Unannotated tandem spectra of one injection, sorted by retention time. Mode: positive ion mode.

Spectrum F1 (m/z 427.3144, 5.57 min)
#Product m/z | RA
173.0766 | 100
162.9765 | 61
409.3025 | 61
363.2937 | 60
147.0600 | 57
149.1130 | 56
159.0607 | 56
209.1167 | 51
267.1624 | 51
107.0599 | 49
223.1328 | 47
83.0587 | 47
238.1561 | 46
69.0388 | 43
128.0393 | 43
283.1596 | 43
243.1261 | 41
175.0920 | 41
213.1108 | 40
119.0615 | 39
157.0834 | 39
161.0750 | 38
161.1174 | 37
165.0692 | 37
199.0926 | 36
201.1458 | 36
229.1347 | 36
171.0952 | 35
211.1368 | 34
95.0596 | 34
169.0764 | 33
193.0629 | 31
221.1111 | 31

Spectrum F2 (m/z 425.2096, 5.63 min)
#Product m/z | RA
425.2091 | 100
365.1852 | 55
281.1255 | 17
173.0768 | 11
282.1230 | 8
309.1232 | 8
207.0471 | 8
213.1108 | 6
285.1722 | 6
145.0777 | 5
366.1957 | 5
107.0596 | 5
168.0441 | 5
383.1950 | 5
221.1129 | 5
235.1412 | 5
140.0486 | 4
301.1674 | 4
327.1307 | 4
391.2977 | 4
275.1512 | 4
95.0592 | 4
255.1581 | 4
283.1509 | 4
184.9638 | 4
203.0895 | 4
93.0410 | 4
69.0393 | 4
109.0792 | 3
185.1137 | 3
239.1263 | 3
409.2972 | 3
300.1663 | 3

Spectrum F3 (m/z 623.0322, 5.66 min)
#Product m/z | RA
623.0319 | 100
540.0040 | 87
477.9855 | 36
558.0145 | 28
393.9640 | 21
475.9888 | 19
455.9831 | 18
415.9654 | 15
413.9715 | 11
541.0030 | 10
331.9447 | 10
351.9514 | 6
457.9786 | 6
289.9301 | 5
287.9373 | 5
395.9579 | 4
353.9468 | 4
290.9177 | 4

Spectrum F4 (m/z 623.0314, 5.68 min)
#Product m/z | RA
623.0319 | 100
540.0041 | 91
477.9855 | 32
558.0156 | 26
475.9909 | 21
393.9646 | 19
455.9825 | 15
541.0058 | 13
415.9667 | 12
413.9695 | 12
331.9467 | 11
351.9521 | 8
353.9480 | 6
457.9813 | 6
291.9272 | 5
289.9308 | 5
395.9587 | 4
478.9852 | 4
269.9245 | 4
290.9136 | 4
559.0185 | 4

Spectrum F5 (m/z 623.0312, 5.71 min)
#Product m/z | RA
623.0322 | 100
540.0032 | 89
477.9870 | 30
558.0161 | 25
393.9640 | 17
475.9907 | 17
455.9841 | 14
415.9676 | 11
413.9719 | 11
331.9448 | 10
541.0051 | 9
351.9524 | 7
289.9337 | 4
478.9887 | 4

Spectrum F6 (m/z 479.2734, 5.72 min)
#Product m/z | RA
479.2731 | 100
371.2121 | 39
325.2042 | 21
395.2115 | 18
372.2161 | 13
353.2026 | 13
477.3123 | 6
326.2209 | 5
396.2140 | 5
354.2061 | 4
461.1971 | 4
119.0608 | 3
140.0440 | 3
343.2241 | 3

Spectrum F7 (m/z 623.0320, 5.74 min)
#Product m/z | RA
623.0311 | 100
540.0041 | 99
477.9855 | 36
558.0148 | 31
475.9892 | 20
393.9633 | 20
413.9700 | 15
455.9809 | 15
415.9670 | 13
331.9437 | 11
541.0034 | 10
289.9315 | 8
269.9250 | 7
457.9836 | 6
351.9529 | 5
125.9675 | 5
373.9571 | 5
290.9137 | 4
353.9467 | 4

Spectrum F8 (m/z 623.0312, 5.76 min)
#Product m/z | RA
623.0318 | 100
540.0041 | 87
477.9865 | 32
558.0150 | 29
393.9629 | 20
475.9900 | 20
455.9833 | 19
415.9668 | 14
413.9712 | 13
541.0072 | 9
331.9464 | 9
351.9512 | 7
457.9763 | 5
478.9825 | 5
289.9320 | 4
290.9149 | 4
269.9226 | 4
559.0146 | 4
247.9185 | 4
353.9475 | 4

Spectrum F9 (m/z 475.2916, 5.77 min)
#Product m/z | RA
307.1000 | 100
251.0333 | 95
363.1634 | 69
308.1016 | 23
364.1668 | 18
419.2318 | 12
252.0372 | 11
395.2109 | 9
473.3225 | 8
365.1824 | 7
371.2177 | 7
210.0299 | 6
91.0277 | 6
307.0436 | 5
187.1241 | 4
345.1468 | 4
325.1018 | 4

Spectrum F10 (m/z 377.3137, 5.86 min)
#Product m/z | RA
157.0809 | 100
377.3125 | 74
159.0962 | 62
149.1112 | 14
158.0828 | 10
171.1003 | 8
211.1296 | 6
253.1782 | 6
107.0590 | 6
142.0543 | 5
121.0756 | 4
160.0995 | 4
251.1645 | 4
252.1769 | 4
95.0590 | 3
173.1103 | 3
69.0394 | 3
93.0422 | 3
155.0632 | 3
137.1115 | 3
197.1196 | 3
135.0940 | 3
205.1800 | 3
150.1175 | 2
163.1278 | 2

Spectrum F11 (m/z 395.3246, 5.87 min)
#Product m/z | RA
211.1323 | 100
157.0810 | 88
251.1658 | 75
69.0396 | 58
183.0980 | 55
199.1307 | 54
213.1469 | 49
225.1482 | 48
159.0957 | 43
185.1141 | 42
253.1810 | 40
109.0762 | 39
195.0983 | 39
169.0822 | 36
237.1469 | 33
83.0576 | 31
143.0626 | 29
223.1329 | 28
171.0988 | 28
197.1133 | 27
293.2160 | 27
395.3245 | 26
209.1146 | 24
131.0625 | 23
155.0659 | 22
252.1701 | 22
184.1064 | 22
377.3108 | 21
158.0845 | 21
181.0829 | 20
269.1783 | 19
311.2259 | 18
182.0872 | 18
173.1124 | 18
133.0781 | 18
239.1672 | 17

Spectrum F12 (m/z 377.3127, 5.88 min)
#Product m/z | RA
157.0809 | 100
377.3128 | 68
159.0965 | 47
158.0826 | 17
171.0993 | 13
149.1102 | 10
160.1005 | 9
142.0551 | 9
93.0426 | 7
253.1794 | 5
185.1148 | 5
251.1643 | 5
107.0601 | 4
109.0755 | 4
81.0424 | 4
183.0976 | 4
184.9590 | 3
223.1313 | 3
219.1938 | 3
237.1476 | 3
163.1261 | 3
141.0465 | 2
195.1013 | 2
200.1331 | 2
97.0743 | 2
197.1149 | 2
95.0585 | 2
375.2937 | 2
307.2312 | 2
83.0561 | 2
209.1153 | 2
249.1477 | 2
135.0938 | 2
147.0912 | 2

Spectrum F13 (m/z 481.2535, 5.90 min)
#Product m/z | RA
355.2180 | 100
481.2537 | 89
395.2119 | 28
356.2200 | 27
373.2273 | 6
357.2222 | 6
396.2154 | 5
397.2245 | 5
479.2691 | 5
479.2010 | 5
479.3069 | 4
176.0508 | 3
140.0479 | 3
149.1102 | 3

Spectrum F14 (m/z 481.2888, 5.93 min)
#Product m/z | RA
481.2896 | 100
355.2166 | 49
356.2215 | 13
373.2257 | 2
395.2131 | 2
357.2231 | 1

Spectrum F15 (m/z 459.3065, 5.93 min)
#Product m/z | RA
315.2212 | 100
149.1117 | 78
191.0900 | 30
316.2234 | 28
245.1399 | 24
219.1949 | 23
107.0587 | 16
123.0933 | 15
147.0935 | 15
121.0768 | 13
163.1282 | 12
93.0427 | 11
150.1134 | 11
231.1250 | 10
135.0942 | 10
173.0760 | 9
125.1088 | 9
131.0632 | 9
161.0753 | 8
185.1136 | 8
133.0783 | 8
227.1255 | 8
109.0774 | 7
163.0905 | 7
163.0553 | 7
145.0796 | 7
95.0589 | 7
159.0972 | 7
171.0985 | 7
217.1408 | 7
69.0399 | 6
199.1334 | 6
457.3284 | 6
185.0789 | 6
109.0411 | 6
149.0735 | 5

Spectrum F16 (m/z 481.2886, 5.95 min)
#Product m/z | RA
481.2894 | 100
355.2169 | 57
356.2197 | 13
395.2106 | 5
373.2278 | 2
397.2279 | 2
396.2195 | 2
479.3019 | 2
357.2255 | 1

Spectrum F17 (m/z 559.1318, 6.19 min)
#Product m/z | RA
559.1299 | 100
176.0501 | 7

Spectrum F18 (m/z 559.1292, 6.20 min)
#Product m/z | RA
559.1288 | 100
301.2000 | 3
176.0489 | 2
224.0484 | 2
359.0587 | 1

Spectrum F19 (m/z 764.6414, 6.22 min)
#Product m/z | RA
764.6407 | 100
502.4015 | 28
576.5086 | 22
236.1310 | 11
503.4057 | 11
498.3761 | 9
491.3731 | 8
163.9879 | 7
621.4868 | 7
437.1859 | 6
762.4752 | 5
761.5375 | 5
762.6169 | 5
545.4178 | 5
277.2032 | 5
622.5002 | 5
762.5363 | 4
337.1133 | 4
419.3549 | 4
663.4910 | 4
105.0452 | 4
184.0547 | 4
407.2601 | 4
465.3312 | 4
613.4822 | 4
91.0263 | 4

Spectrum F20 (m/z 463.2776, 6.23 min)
#Product m/z | RA
463.2779 | 100
355.2155 | 33
356.2221 | 6
373.2233 | 1
461.3581 | 1
135.0566 | 1
131.0232 | 1
461.2904 | 1
374.2251 | 1
159.0943 | 1

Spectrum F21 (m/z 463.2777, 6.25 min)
#Product m/z | RA
463.2775 | 100
355.2153 | 36
356.2193 | 10
373.2238 | 2
131.0242 | 1
357.2163 | 1

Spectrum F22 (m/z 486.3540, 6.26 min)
#Product m/z | RA
315.2219 | 100
316.2245 | 25
219.1940 | 25
149.1095 | 24
121.0759 | 16
135.0965 | 11
163.1309 | 11
109.0386 | 11
191.0869 | 11
95.0589 | 9
81.0384 | 7
176.0440 | 7
399.2391 | 7
131.0625 | 7
109.0743 | 7
140.0462 | 7
333.2310 | 6
162.0287 | 6
245.1315 | 6
365.1884 | 6
150.1132 | 5

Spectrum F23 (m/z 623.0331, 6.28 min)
#Product m/z | RA
623.0316 | 100
540.0040 | 95
477.9863 | 35
558.0140 | 32
475.9905 | 22
393.9632 | 19
455.9830 | 17
415.9679 | 13
331.9454 | 11
541.0079 | 10
413.9689 | 10
351.9518 | 6
457.9776 | 5
289.9305 | 5
373.9557 | 5
287.9372 | 5
290.9154 | 4
291.9271 | 4
395.9599 | 4

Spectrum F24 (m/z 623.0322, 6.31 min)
#Product m/z | RA
623.0314 | 100
540.0046 | 92
477.9867 | 34
558.0153 | 27
393.9629 | 21
475.9898 | 17
455.9853 | 14
413.9707 | 13
415.9671 | 12
331.9435 | 9
541.0040 | 8
351.9526 | 8
457.9786 | 7
373.9576 | 5
291.9265 | 5
391.9711 | 5
395.9645 | 4
289.9322 | 4
329.9474 | 4
333.9425 | 4

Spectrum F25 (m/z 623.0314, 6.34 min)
#Product m/z | RA
623.0305 | 100
540.0040 | 92
477.9854 | 34
558.0163 | 28
475.9897 | 21
393.9622 | 20
455.9824 | 20
413.9724 | 16
415.9669 | 13
289.9331 | 10
331.9442 | 9
351.9532 | 9
457.9814 | 8
541.0066 | 8
373.9574 | 5
395.9605 | 5
353.9501 | 5
478.9772 | 4
311.9364 | 4

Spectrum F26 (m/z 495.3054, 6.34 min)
#Product m/z | RA
495.3051 | 100
355.2161 | 30
236.1372 | 7
356.2154 | 4
493.3214 | 3
162.9904 | 2
230.2283 | 2
99.0576 | 2

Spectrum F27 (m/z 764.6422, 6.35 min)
#Product m/z | RA
764.6431 | 100
502.4072 | 20
236.1325 | 10
576.5050 | 9
498.3809 | 9
503.4111 | 7
499.3873 | 6
495.3059 | 5
480.3656 | 5
484.3916 | 4
491.3753 | 4
761.4848 | 3
176.0490 | 3
577.5253 | 3
466.2935 | 3
500.3894 | 3
475.3849 | 3
144.0798 | 3
184.0510 | 3
622.4768 | 3
749.5754 | 3

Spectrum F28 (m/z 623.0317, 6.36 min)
#Product m/z | RA
623.0309 | 100
540.0037 | 88
477.9840 | 33
558.0154 | 29
475.9921 | 23
393.9638 | 21
455.9819 | 20
413.9717 | 12
415.9676 | 11
541.0058 | 9
331.9442 | 9
351.9523 | 7
457.9788 | 7
373.9564 | 5
291.9253 | 5
353.9474 | 4
290.9154 | 4
289.9316 | 4
411.9728 | 4
559.0172 | 4

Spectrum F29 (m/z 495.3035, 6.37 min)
#Product m/z | RA
495.3049 | 100
355.2159 | 35
356.2172 | 9
236.1383 | 9
80.9223 | 3
176.0508 | 2

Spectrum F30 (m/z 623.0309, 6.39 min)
#Product m/z | RA
623.0315 | 100
540.0035 | 86
477.9844 | 34
558.0147 | 27
475.9887 | 18
455.9826 | 18
393.9626 | 17
413.9713 | 11
541.0063 | 10
415.9653 | 10
331.9442 | 10
351.9516 | 6
289.9326 | 6
457.9765 | 6
478.9818 | 5
329.9467 | 4
287.9384 | 4

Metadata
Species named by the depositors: Several mushrooms species
MS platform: impact HD
Extract: methanol
Material: mushroom fruiting body tissue
Setting: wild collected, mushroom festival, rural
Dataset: Mount Pisgah Mushrooms 2019 Samples
Repository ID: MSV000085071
